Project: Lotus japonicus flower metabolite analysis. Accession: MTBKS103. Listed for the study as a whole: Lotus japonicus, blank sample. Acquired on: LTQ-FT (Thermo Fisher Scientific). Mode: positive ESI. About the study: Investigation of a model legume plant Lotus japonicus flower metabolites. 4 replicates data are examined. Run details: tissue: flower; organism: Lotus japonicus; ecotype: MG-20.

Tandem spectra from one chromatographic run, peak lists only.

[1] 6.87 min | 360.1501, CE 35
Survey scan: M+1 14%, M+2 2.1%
#1 m_z:127.127 | relInt:3
#2 m_z:163.100 | relInt:5
#3 m_z:180.000 | relInt:4
#4 m_z:198.164 | relInt:4
#5 m_z:258.997 | relInt:3
#6 m_z:277.002 | relInt:5
#7 m_z:288.945 | relInt:13
#8 m_z:306.839 | relInt:13
#9 m_z:324.178 | relInt:12
#10 m_z:324.843 | relInt:100
#11 m_z:342.739 | relInt:71

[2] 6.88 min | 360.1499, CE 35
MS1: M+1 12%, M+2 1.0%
#1 m_z:127.102 | relInt:3
#2 m_z:145.097 | relInt:3
#3 m_z:162.965 | relInt:4
#4 m_z:180.072 | relInt:4
#5 m_z:198.150 | relInt:4
#6 m_z:258.930 | relInt:2
#7 m_z:276.840 | relInt:5
#8 m_z:288.977 | relInt:15
#9 m_z:306.779 | relInt:13
#10 m_z:324.813 | relInt:100
#11 m_z:342.723 | relInt:64

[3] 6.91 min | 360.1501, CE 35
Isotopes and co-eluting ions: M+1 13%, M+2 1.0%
#1 m_z:127.080 | relInt:2
#2 m_z:145.013 | relInt:2
#3 m_z:163.014 | relInt:3
#4 m_z:180.027 | relInt:4
#5 m_z:198.106 | relInt:5
#6 m_z:258.930 | relInt:4
#7 m_z:276.807 | relInt:4
#8 m_z:288.833 | relInt:12
#9 m_z:306.857 | relInt:11
#10 m_z:324.754 | relInt:100
#11 m_z:342.286 | relInt:12
#12 m_z:342.908 | relInt:45

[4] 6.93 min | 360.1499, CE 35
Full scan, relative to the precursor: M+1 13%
#1 m_z:127.019 | relInt:4
#2 m_z:145.124 | relInt:3
#3 m_z:162.958 | relInt:5
#4 m_z:180.151 | relInt:4
#5 m_z:197.996 | relInt:5
#6 m_z:258.758 | relInt:5
#7 m_z:276.928 | relInt:5
#8 m_z:288.951 | relInt:16
#9 m_z:306.798 | relInt:14
#10 m_z:324.228 | relInt:14
#11 m_z:324.878 | relInt:100
#12 m_z:342.265 | relInt:14
#13 m_z:342.869 | relInt:64

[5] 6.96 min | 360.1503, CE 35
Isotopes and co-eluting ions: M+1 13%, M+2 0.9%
#1 m_z:127.078 | relInt:3
#2 m_z:145.043 | relInt:2
#3 m_z:163.047 | relInt:4
#4 m_z:180.066 | relInt:4
#5 m_z:198.111 | relInt:4
#6 m_z:259.106 | relInt:2
#7 m_z:276.789 | relInt:6
#8 m_z:288.909 | relInt:15
#9 m_z:306.816 | relInt:13
#10 m_z:324.786 | relInt:100
#11 m_z:342.756 | relInt:62

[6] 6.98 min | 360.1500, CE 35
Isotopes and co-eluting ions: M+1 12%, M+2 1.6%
#1 m_z:127.077 | relInt:3
#2 m_z:144.979 | relInt:2
#3 m_z:163.013 | relInt:4
#4 m_z:180.035 | relInt:6
#5 m_z:198.075 | relInt:4
#6 m_z:276.886 | relInt:5
#7 m_z:288.907 | relInt:12
#8 m_z:306.810 | relInt:11
#9 m_z:324.793 | relInt:100
#10 m_z:342.200 | relInt:12
#11 m_z:342.905 | relInt:52

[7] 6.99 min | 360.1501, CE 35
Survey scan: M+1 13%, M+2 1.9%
#1 m_z:127.079 | relInt:3
#2 m_z:145.013 | relInt:2
#3 m_z:162.969 | relInt:4
#4 m_z:180.073 | relInt:4
#5 m_z:198.039 | relInt:4
#6 m_z:258.873 | relInt:3
#7 m_z:276.718 | relInt:6
#8 m_z:288.902 | relInt:12
#9 m_z:307.054 | relInt:9
#10 m_z:324.755 | relInt:100
#11 m_z:342.092 | relInt:7
#12 m_z:342.914 | relInt:54

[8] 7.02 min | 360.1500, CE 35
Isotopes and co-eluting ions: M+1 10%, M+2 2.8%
#1 m_z:127.071 | relInt:3
#2 m_z:144.970 | relInt:2
#3 m_z:163.094 | relInt:4
#4 m_z:180.064 | relInt:5
#5 m_z:198.122 | relInt:4
#6 m_z:258.850 | relInt:4
#7 m_z:276.786 | relInt:6
#8 m_z:289.004 | relInt:12
#9 m_z:306.248 | relInt:2
#10 m_z:306.936 | relInt:9
#11 m_z:324.223 | relInt:14
#12 m_z:324.883 | relInt:100
#13 m_z:342.745 | relInt:65

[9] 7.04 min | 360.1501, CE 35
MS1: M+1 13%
#1 m_z:127.082 | relInt:3
#2 m_z:145.026 | relInt:2
#3 m_z:163.058 | relInt:4
#4 m_z:180.083 | relInt:6
#5 m_z:198.176 | relInt:4
#6 m_z:258.935 | relInt:2
#7 m_z:276.889 | relInt:6
#8 m_z:288.818 | relInt:12
#9 m_z:306.961 | relInt:10
#10 m_z:324.741 | relInt:100
#11 m_z:342.747 | relInt:58

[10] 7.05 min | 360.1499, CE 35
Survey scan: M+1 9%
#1 m_z:126.938 | relInt:3
#2 m_z:145.065 | relInt:3
#3 m_z:162.969 | relInt:5
#4 m_z:180.071 | relInt:4
#5 m_z:198.012 | relInt:5
#6 m_z:259.013 | relInt:3
#7 m_z:276.921 | relInt:4
#8 m_z:289.013 | relInt:10
#9 m_z:306.793 | relInt:11
#10 m_z:324.755 | relInt:100
#11 m_z:342.260 | relInt:15
#12 m_z:343.010 | relInt:54

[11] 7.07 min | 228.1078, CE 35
#1 m_z:192.894 | relInt:100
#2 m_z:211.048 | relInt:16

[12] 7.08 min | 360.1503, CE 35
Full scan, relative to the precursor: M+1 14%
#1 m_z:127.016 | relInt:3
#2 m_z:144.959 | relInt:2
#3 m_z:162.997 | relInt:4
#4 m_z:180.017 | relInt:4
#5 m_z:198.246 | relInt:4
#6 m_z:258.908 | relInt:4
#7 m_z:276.697 | relInt:6
#8 m_z:288.996 | relInt:12
#9 m_z:306.253 | relInt:3
#10 m_z:306.904 | relInt:9
#11 m_z:324.768 | relInt:100
#12 m_z:342.267 | relInt:9
#13 m_z:342.879 | relInt:53
